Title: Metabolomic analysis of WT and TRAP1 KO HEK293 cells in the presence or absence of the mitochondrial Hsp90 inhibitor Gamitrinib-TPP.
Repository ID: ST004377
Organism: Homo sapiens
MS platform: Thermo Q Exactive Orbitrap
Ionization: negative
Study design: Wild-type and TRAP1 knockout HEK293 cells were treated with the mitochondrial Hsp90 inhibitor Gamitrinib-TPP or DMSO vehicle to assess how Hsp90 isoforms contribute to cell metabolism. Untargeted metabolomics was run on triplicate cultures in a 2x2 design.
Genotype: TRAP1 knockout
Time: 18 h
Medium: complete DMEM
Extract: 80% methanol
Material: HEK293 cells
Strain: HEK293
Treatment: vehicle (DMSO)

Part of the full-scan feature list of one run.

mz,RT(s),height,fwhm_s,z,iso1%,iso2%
210.921,672,3.1e4,15,-,-,-
234.922,672,2.4e4,6,-,-,-
232.925,673,2.5e5,12,-,-,-
194.906,673,2.5e5,16,-,-,-
287.912,673,1.5e5,11,-,-,-
285.987,673,9.1e4,15,-,-,-
364.889,673,7.6e4,8,-,-,-
351.995,673,5.0e4,8,-,-,-
378.089,673,5.0e4,17,-,-,-
219.953,673,4.4e4,10,-,-,-
233.924,673,3.8e4,10,-,-,-
221.950,673,3.2e4,9,-,-,-
310.902,673,2.4e4,9,-,-,-
294.037,675,2.3e5,10,-,-,-
163.991,675,1.8e5,10,-,-,-
243.028,675,1.2e5,15,-,-,-
296.033,675,7.1e4,10,-,-,-
444.031,675,5.1e4,11,-,-,-
182.013,675,4.4e4,12,-,-,-
111.031,675,3.3e4,11,-,-,-
236.089,675,2.9e4,8,-,-,-
231.060,676,2.6e5,8,-,-,-
174.955,676,9.8e4,16,-,-,-
355.978,676,5.9e4,8,-,-,-
324.047,676,4.5e4,6,-,-,-
202.072,676,3.9e4,19,-,-,-
174.077,676,3.7e4,16,-,-,-
361.092,676,3.3e4,9,-,-,-
154.997,676,3.2e4,6,-,-,-
104.039,676,2.9e4,9,-,-,-
344.019,676,2.8e4,5,-,-,-
410.043,677,3.3e5,11,1,15,-
186.038,677,2.4e5,10,-,-,-
131.083,677,1.7e5,14,-,-,-
210.065,677,7.5e4,16,-,-,-
116.929,677,5.8e4,17,-,-,-
279.998,677,5.4e4,10,-,-,-
119.025,677,5.3e4,35,-,-,-
269.942,677,5.2e4,14,-,-,-
272.884,677,4.2e4,10,-,-,-
363.102,677,4.1e4,6,-,-,-
336.899,677,3.0e4,8,-,-,-
488.020,677,3.0e4,5,-,-,-
254.961,677,3.0e4,6,-,-,-
111.045,677,2.4e4,27,-,-,-
473.163,678,2.2e5,9,1,19,-
192.088,678,2.1e5,14,-,-,-
299.038,678,1.0e5,17,-,-,-
279.000,678,8.7e4,12,-,-,-
284.099,678,7.6e4,14,-,-,-
686.108,678,4.3e4,11,-,-,-
181.010,678,3.6e4,12,-,-,-
154.995,678,3.3e4,22,-,-,-
151.026,678,3.1e4,21,-,-,-
139.040,678,3.0e4,21,-,-,-
195.042,678,2.6e4,10,-,-,-
136.052,678,2.4e4,9,-,-,-
346.056,680,3.3e5,16,1,13,-
664.124,680,3.1e5,12,1,25,-
187.061,680,9.9e4,28,-,-,-
503.173,680,8.1e4,7,-,-,-
386.017,680,7.8e4,9,-,-,-
223.020,680,7.6e4,13,-,-,-
377.002,680,7.0e4,9,-,-,-
440.054,680,5.5e4,7,-,-,-
221.067,680,5.0e4,34,-,-,-
395.013,680,3.9e4,6,-,-,-
142.996,680,3.6e4,23,-,-,-
141.011,680,3.5e4,20,-,-,-
348.091,680,3.3e4,7,-,-,-
162.031,680,2.8e4,7,-,-,-
84.045,680,2.5e4,11,-,-,-
219.051,680,2.5e4,14,-,-,-
135.045,681,1.0e5,5,-,-,-
287.101,681,9.8e4,10,-,-,-
249.055,681,8.6e4,12,-,-,-
95.976,681,7.5e4,33,-,-,-
222.098,681,7.2e4,8,-,-,-
302.065,681,5.4e4,12,-,-,-
350.040,681,5.0e4,12,-,-,-
143.021,681,4.4e4,32,-,-,-
305.064,681,4.4e4,21,-,-,-
197.056,681,3.7e4,14,-,-,-
152.047,681,3.4e4,24,-,-,-
410.062,681,3.3e4,11,-,-,-
406.086,681,3.1e4,7,-,-,-
164.035,681,2.9e4,19,-,-,-
166.054,681,2.6e4,10,-,-,-
168.067,681,2.6e4,12,-,-,-
100.986,681,2.3e4,10,-,-,-
159.066,682,2.0e5,38,-,-,-
241.012,682,1.7e5,13,-,-,-
299.025,682,1.6e5,11,-,-,-
299.074,682,1.5e5,10,-,-,-
401.130,682,1.1e5,27,-,-,-
156.067,682,8.7e4,52,-,-,-
431.091,682,6.0e4,6,-,-,-
300.039,682,5.4e4,13,-,-,-
244.001,682,4.3e4,39,-,-,-
138.056,682,4.2e4,17,-,-,-
